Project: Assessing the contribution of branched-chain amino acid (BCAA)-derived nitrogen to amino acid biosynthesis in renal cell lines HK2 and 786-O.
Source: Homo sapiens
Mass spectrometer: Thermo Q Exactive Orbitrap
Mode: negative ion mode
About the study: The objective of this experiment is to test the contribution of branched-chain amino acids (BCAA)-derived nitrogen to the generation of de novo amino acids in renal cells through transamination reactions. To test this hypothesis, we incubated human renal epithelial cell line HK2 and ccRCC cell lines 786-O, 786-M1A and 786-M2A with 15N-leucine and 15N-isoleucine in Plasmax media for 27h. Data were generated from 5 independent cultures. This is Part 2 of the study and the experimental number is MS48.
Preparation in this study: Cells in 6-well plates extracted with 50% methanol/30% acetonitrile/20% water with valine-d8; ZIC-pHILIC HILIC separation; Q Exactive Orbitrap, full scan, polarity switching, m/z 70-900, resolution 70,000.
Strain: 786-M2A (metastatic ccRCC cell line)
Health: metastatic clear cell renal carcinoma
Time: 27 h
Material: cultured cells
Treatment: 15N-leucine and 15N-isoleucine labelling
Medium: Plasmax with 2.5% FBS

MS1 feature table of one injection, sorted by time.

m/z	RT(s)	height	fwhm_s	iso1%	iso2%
111.008	790	5.2e5	11	-	-
264.942	790	4.9e5	9	-	-
367.018	790	4.1e5	11	-	-
92.021	790	1.9e5	104	-	-
149.097	790	1.0e5	289	-	-
368.014	790	1.0e5	9	-	-
270.925	790	7.6e4	16	-	-
146.045	791	4.3e5	5	-	-
125.900	791	3.9e5	10	-	-
611.144	791	2.6e5	11	58	34
158.944	791	2.4e5	193	-	-
275.871	791	2.4e5	30	-	-
98.967	791	1.7e5	270	-	-
118.942	791	1.7e5	14	-	-
305.068	791	1.2e5	13	57	-
214.832	791	9.4e4	38	-	-
153.071	791	9.0e4	76	-	-
132.030	791	6.7e4	9	-	-
140.978	791	6.4e4	23	-	-
545.967	791	5.7e4	43	-	-
183.082	791	5.7e4	11	-	-
346.055	791	5.3e4	8	-	-
266.900	793	4.2e5	10	-	-
264.951	793	2.9e5	11	-	-
348.902	793	1.1e5	14	-	-
276.869	793	8.7e4	23	-	-
209.022	793	7.0e4	9	-	-
137.035	793	6.4e4	30	-	-
176.926	793	6.0e4	10	-	-
309.101	793	5.8e4	28	-	-
263.475	794	2.2e5	30	-	-
324.918	794	1.9e5	11	-	-
334.957	794	1.3e5	8	-	-
352.968	794	1.1e5	9	-	-
261.072	794	8.6e4	11	-	-
306.908	794	7.5e4	13	-	-
148.964	794	5.1e4	11	-	-
244.952	795	2.8e5	13	-	-
247.057	795	2.4e5	10	-	-
322.929	795	1.5e5	11	-	-
226.941	795	1.3e5	13	-	-
276.072	795	1.2e5	9	-	-
248.054	795	9.7e4	8	-	-
603.965	795	9.4e4	25	-	-
229.046	795	5.8e4	11	-	-
254.991	795	5.4e4	9	-	-
508.989	796	5.5e4	27	-	-
529.954	798	1.5e5	38	23	-
94.993	798	1.3e5	29	-	-
543.934	798	7.8e4	33	-	-
176.943	798	5.2e4	9	-	-
352.849	799	4.0e5	34	22	-
430.826	799	7.6e4	24	-	-
335.101	799	5.8e4	15	-	-
127.040	799	5.5e4	29	-	-
274.056	800	2.2e5	13	-	-
136.962	800	2.1e5	6	-	-
275.053	800	5.7e4	10	-	-
87.008	801	1.4e5	5	-	-
625.946	801	8.2e4	28	-	-
330.901	803	1.5e5	19	-	-
402.010	803	1.2e5	29	-	-
263.974	803	7.4e4	39	-	-
273.001	803	6.9e4	9	-	-
252.924	804	4.2e5	24	-	-
312.891	804	1.8e5	22	-	-
129.092	805	6.2e5	18	-	-
103.999	805	5.7e5	23	-	-
80.965	805	1.6e5	20	-	-
549.937	805	5.3e4	18	-	-
275.017	805	5.1e4	10	-	-
390.868	805	5.0e4	19	-	-
138.019	807	5.3e5	645	-	-
219.186	807	8.3e4	18	-	-
290.967	807	8.0e4	11	-	-
281.248	807	5.6e4	20	-	-
80.917	808	1.7e5	28	-	-
240.143	808	5.4e4	32	-	-
189.040	808	5.3e4	12	-	-
354.060	808	5.2e4	5	-	-
96.960	809	8.2e5	5	-	-
125.900	809	1.9e5	5	-	-
175.024	809	9.6e4	19	-	-
154.965	810	6.8e5	27	-	-
105.936	810	5.8e5	20	-	-
76.970	810	1.9e5	38	-	-
262.056	810	1.0e5	10	-	-
99.926	810	9.1e4	29	-	-
184.954	810	7.2e4	10	-	-
166.040	810	5.4e4	6	-	-
191.039	810	5.1e4	24	-	-
191.010	812	3.5e5	10	-	-
191.027	812	2.7e5	14	-	-
96.978	812	1.8e5	6	-	-
190.999	812	5.7e4	9	-	-
191.007	813	1.5e5	9	-	-
191.034	813	7.0e4	25	-	-
290.945	813	6.7e4	13	-	-
191.091	813	5.2e4	9	-	-
205.035	814	2.0e5	10	-	-
372.970	814	7.5e4	18	-	-
478.827	814	7.0e4	24	-	-
147.030	816	2.7e5	19	-	-
87.009	816	2.1e5	14	-	-
294.993	816	1.9e5	26	-	-
604.069	816	1.8e5	11	27	-
159.066	816	7.5e4	242	-	-
293.997	816	6.5e4	5	-	-
178.844	816	5.2e4	37	-	-
121.029	817	7.7e5	16	-	-
172.957	817	6.0e5	30	-	-
76.970	817	1.8e5	8	-	-
94.993	817	1.7e5	20	-	-
214.070	817	5.3e4	6	-	-
101.024	818	2.0e5	14	-	-
78.919	818	1.7e5	37	-	-
358.869	818	9.3e4	78	-	-
268.739	818	5.0e4	8	-	-
209.009	818	5.0e4	20	-	-
131.035	819	8.1e4	38	-	-
133.014	821	8.7e5	37	-	-
190.994	821	1.7e5	15	-	-
180.842	821	6.5e4	11	-	-
374.834	821	5.6e4	21	-	-
103.999	822	5.5e5	8	-	-
115.040	822	2.3e5	13	-	-
96.978	822	1.7e5	9	-	-
294.867	822	7.7e4	89	-	-
96.985	822	7.5e4	6	-	-
96.966	822	6.6e4	13	-	-
87.009	823	1.8e5	8	-	-
260.892	823	1.4e5	97	-	-
316.849	823	6.3e4	72	-	-
172.957	824	7.5e5	8	-	-
80.965	824	1.8e5	115	-	-
304.078	824	9.0e4	10	-	-
305.075	824	5.4e4	8	-	-
78.919	826	1.9e5	28	-	-
192.919	826	1.5e5	194	-	-
380.851	826	8.3e4	32	-	-
402.833	826	6.5e4	19	-	-
123.902	827	5.2e5	26	-	-
126.905	827	8.8e4	259	-	-
154.998	827	8.0e4	14	-	-
191.031	827	8.0e4	13	-	-
121.029	828	7.6e5	52	-	-
191.029	828	2.7e5	14	-	-
188.092	828	5.6e4	202	-	-
174.012	828	5.2e4	23	-	-
163.061	829	8.0e4	161	-	-
505.928	829	7.2e4	26	-	-
396.815	829	5.7e4	36	-	-
96.960	831	3.7e5	14	-	-
483.958	831	3.1e5	30	23	-
94.993	831	2.3e5	8	-	-
101.024	831	2.0e5	90	-	-
99.926	831	1.5e5	26	-	-
204.033	831	1.4e5	10	-	-
191.049	831	9.0e4	15	-	-
504.944	831	7.3e4	24	-	-
143.915	832	2.5e5	230	-	-
76.970	832	2.2e5	8	-	-
125.900	832	1.9e5	24	-	-
161.045	832	5.9e4	43	-	-
248.023	833	2.2e5	13	-	-
422.087	833	1.1e5	10	-	-
135.056	833	5.9e4	15	-	-
147.030	834	2.2e5	30	-	-
87.009	834	1.8e5	10	-	-
332.859	834	1.1e5	38	-	-
157.050	834	6.3e4	98	-	-
129.092	836	5.7e5	13	-	-
504.928	836	2.0e5	33	-	-
125.900	836	1.8e5	15	-	-
194.896	836	5.4e4	23	-	-
418.797	836	5.1e4	32	-	-
254.881	837	2.8e5	64	-	-
251.961	837	1.0e5	33	-	-
442.016	837	1.0e5	41	-	-
252.883	838	2.3e5	58	-	-
350.860	838	2.2e5	96	-	-
105.936	839	6.0e5	5	-	-
107.934	839	3.2e5	108	-	-
402.994	839	1.4e5	30	-	-
255.881	839	5.6e4	18	-	-
239.140	841	4.2e5	259	-	-
300.884	841	7.9e4	98	-	-
117.928	842	2.1e5	23	-	-
330.861	842	1.2e5	38	-	-
93.019	842	1.1e5	216	-	-
219.166	842	1.0e5	119	-	-
351.860	842	7.9e4	30	-	-
289.009	842	5.6e4	9	-	-
129.092	843	5.9e5	35	-	-
273.882	843	3.4e5	119	-	-
93.001	843	2.1e5	6	-	-
140.071	843	6.3e4	32	-	-
194.896	843	5.9e4	22	-	-
313.930	844	3.0e5	62	-	-
601.008	844	8.3e4	11	-	-
527.972	844	5.3e4	11	-	-
96.009	846	2.0e5	145	-	-
96.977	847	1.8e5	6	-	-
96.973	847	6.1e4	30	-	-
194.915	847	5.1e4	14	-	-
235.953	848	4.4e5	106	-	-
103.999	848	3.9e5	21	-	-
94.993	848	2.4e5	7	-	-
236.953	848	5.6e4	58	-	-
96.977	850	2.2e5	9	-	-
132.923	850	7.4e4	226	-	-
105.936	851	5.6e5	23	-	-
123.902	851	4.6e5	6	-	-
140.919	851	1.6e5	168	-	-
99.926	851	1.3e5	12	-	-
95.980	854	3.1e5	32	-	-
78.919	854	1.8e5	37	-	-
118.918	854	1.3e5	81	-	-
113.024	854	5.3e4	97	-	-
78.959	856	4.9e5	5	-	-
107.934	856	2.8e5	18	-	-
198.954	856	8.8e4	259	-	-
146.965	857	2.3e5	18	-	-
96.960	859	1.7e5	8	-	-
80.917	860	2.4e5	35	-	-
481.976	861	3.7e5	47	-	-
131.082	861	1.2e5	15	-	-
125.900	863	1.6e5	15	-	-
251.469	863	5.1e4	30	-	-
76.970	864	2.0e5	37	-	-
99.926	864	1.3e5	18	-	-
240.143	864	5.7e4	215	-	-
96.960	868	1.6e5	27	-	-
125.899	868	1.2e5	9	-	-
105.936	869	5.4e5	6	-	-
123.902	869	4.5e5	9	-	-
94.993	869	3.0e5	10	-	-
146.966	871	4.1e5	6	-	-
115.040	871	2.2e5	26	-	-
294.179	871	5.5e4	212	-	-
92.021	873	1.7e5	70	-	-
94.993	874	3.1e5	5	-	-
338.988	874	2.5e5	91	9	-
144.975	875	4.6e5	134	-	-
99.926	875	1.5e5	10	-	-
194.898	875	6.5e4	35	-	-
78.959	877	4.0e5	39	-	-
125.900	877	1.9e5	14	-	-
136.891	877	7.1e4	14	-	-
115.920	877	6.5e4	157	-	-
146.966	878	3.7e5	9	-	-
94.993	878	3.6e5	5	-	-
96.978	878	1.9e5	9	-	-
114.934	878	1.6e5	161	-	-
209.009	878	1.4e5	16	-	-
157.123	879	9.3e5	10	-	-
123.902	879	5.3e5	8	-	-
117.928	879	3.8e5	70	-	-
196.903	879	3.5e5	130	-	-
134.894	879	2.3e5	9	-	-
89.024	879	2.1e5	30	-	-
142.917	879	1.7e5	234	-	-
274.880	879	1.5e5	110	-	-
146.045	879	1.1e5	10	-	-
321.059	881	7.0e5	10	14	-
121.029	881	6.9e5	17	-	-
192.911	881	4.3e5	143	-	-
342.044	881	1.4e5	12	-	-
240.051	881	1.3e5	12	-	-
159.527	881	1.1e5	10	-	-
118.927	881	1.0e5	93	-	-
303.047	882	1.6e5	10	-	-
216.051	882	1.2e5	10	-	-
270.888	882	8.7e4	87	-	-
332.859	882	5.3e4	23	-	-
129.092	883	5.6e5	16	-	-
157.123	885	9.1e5	5	-	-
98.025	885	2.7e5	56	-	-
194.915	885	6.2e4	92	-	-
99.926	886	1.4e5	9	-	-
80.917	887	2.1e5	18	-	-
145.123	887	2.0e5	32	-	-
125.900	887	1.6e5	8	-	-
170.082	888	6.3e4	222	-	-
256.236	890	5.5e4	51	-	-
154.947	891	4.5e5	68	-	-
78.919	891	1.8e5	15	-	-
280.873	891	1.1e5	159	-	-
105.936	892	6.2e5	27	-	-
123.902	892	4.4e5	13	-	-
107.934	892	2.9e5	32	-	-
76.970	892	2.2e5	49	-	-
99.926	892	1.4e5	9	-	-
154.037	892	6.1e4	194	-	-
95.980	896	3.2e5	18	-	-
96.978	896	2.0e5	8	-	-
146.966	897	4.8e5	14	-	-
105.936	900	5.6e5	12	-	-
129.092	900	5.4e5	10	-	-
125.900	900	1.4e5	14	-	-
238.127	900	1.2e5	230	-	-
121.029	901	7.1e5	143	-	-
485.198	901	8.6e4	15	-	-
80.917	903	2.0e5	6	-	-
252.485	903	7.8e4	10	-	-
382.821	903	5.2e4	36	-	-
521.982	904	2.2e5	75	20	-
78.919	904	1.8e5	13	-	-
125.900	904	1.6e5	9	-	-
258.891	905	1.1e5	175	-	-
146.966	908	4.7e5	6	-	-
233.924	908	5.8e4	134	-	-
137.035	908	5.4e4	209	-	-
129.092	909	5.3e5	5	-	-
85.029	909	2.4e5	106	-	-
80.012	909	2.0e5	10	-	-
99.926	909	1.3e5	12	-	-
123.902	910	4.3e5	17	-	-
232.924	910	3.2e5	179	-	-
89.024	910	2.1e5	47	-	-
146.966	913	6.3e5	21	-	-
129.092	913	5.7e5	17	-	-
173.957	913	2.7e5	190	-	-
145.098	914	7.9e5	14	7	-
155.946	914	5.8e4	168	-	-
117.928	915	2.8e5	13	-	-
154.947	917	5.2e5	126	-	-
174.954	917	1.8e5	194	-	-
115.040	918	2.1e5	12	-	-
80.012	918	1.8e5	9	-	-
125.900	918	1.4e5	14	-	-
157.123	921	9.2e5	16	-	-
98.025	921	2.6e5	22	-	-
80.917	921	2.3e5	22	-	-
164.035	921	1.8e5	210	-	-
219.186	921	8.6e4	195	-	-
78.959	925	2.6e5	13	-	-
95.980	926	3.4e5	139	-	-
120.045	926	6.2e4	242	-	-
99.926	927	1.1e5	9	-	-
156.943	929	6.0e5	115	-	-
157.123	930	9.4e5	86	-	-
107.934	930	3.0e5	34	-	-
76.970	930	2.1e5	9	-	-
346.844	930	1.1e5	177	-	-
129.092	931	5.7e5	27	-	-
125.900	931	1.9e5	13	-	-
281.150	931	1.1e5	227	-	-
146.966	933	6.1e5	13	-	-
322.861	933	5.5e4	111	-	-
123.902	934	4.8e5	22	-	-
76.970	934	2.0e5	8	-	-
115.040	935	2.2e5	68	-	-
96.960	935	1.1e5	104	-	-
452.808	935	5.6e4	88	-	-
144.975	936	4.2e5	5	-	-
78.959	938	2.4e5	18	-	-
84.009	940	6.5e5	54	-	-
212.834	942	6.7e4	155	-	-
156.943	943	5.9e5	6	-	-
94.993	943	5.0e5	35	-	-
125.900	944	1.5e5	14	-	-
96.977	945	2.2e5	7	-	-
256.890	947	8.8e4	121	-	-
146.966	948	6.3e5	9	-	-
180.066	949	5.2e4	184	-	-
117.928	951	2.5e5	19	-	-
156.943	952	6.8e5	17	-	-
76.970	953	2.0e5	19	-	-
92.021	954	1.5e5	26	-	-
129.092	957	5.8e5	19	-	-
98.025	961	2.5e5	53	-	-
144.975	962	5.2e5	30	-	-
80.012	962	2.0e5	57	-	-
125.900	962	1.7e5	17	-	-
96.009	962	1.5e5	6	-	-
94.993	963	6.0e5	17	-	-
76.970	963	2.0e5	15	-	-
89.024	967	2.2e5	24	-	-
134.961	969	2.2e5	215	-	-
125.900	969	1.8e5	15	-	-
92.021	969	1.7e5	31	12	-
123.902	970	4.7e5	37	-	-
134.047	971	1.5e5	35	-	-
146.966	973	7.0e5	42	-	-
156.943	973	6.5e5	6	-	-
164.939	974	5.7e4	144	-	-
83.036	976	5.4e4	190	-	-
94.993	978	6.2e5	10	-	-
92.025	979	7.6e4	117	-	-
117.928	980	2.3e5	37	-	-
78.919	981	2.0e5	122	-	-
140.919	981	1.6e5	66	-	-
144.975	984	6.1e5	22	-	-
156.943	985	7.6e5	13	-	-
78.959	985	1.7e5	12	-	-
125.900	988	1.7e5	14	-	-
80.917	990	2.3e5	107	-	-
190.918	992	6.9e4	135	-	-
129.092	994	5.6e5	28	-	-
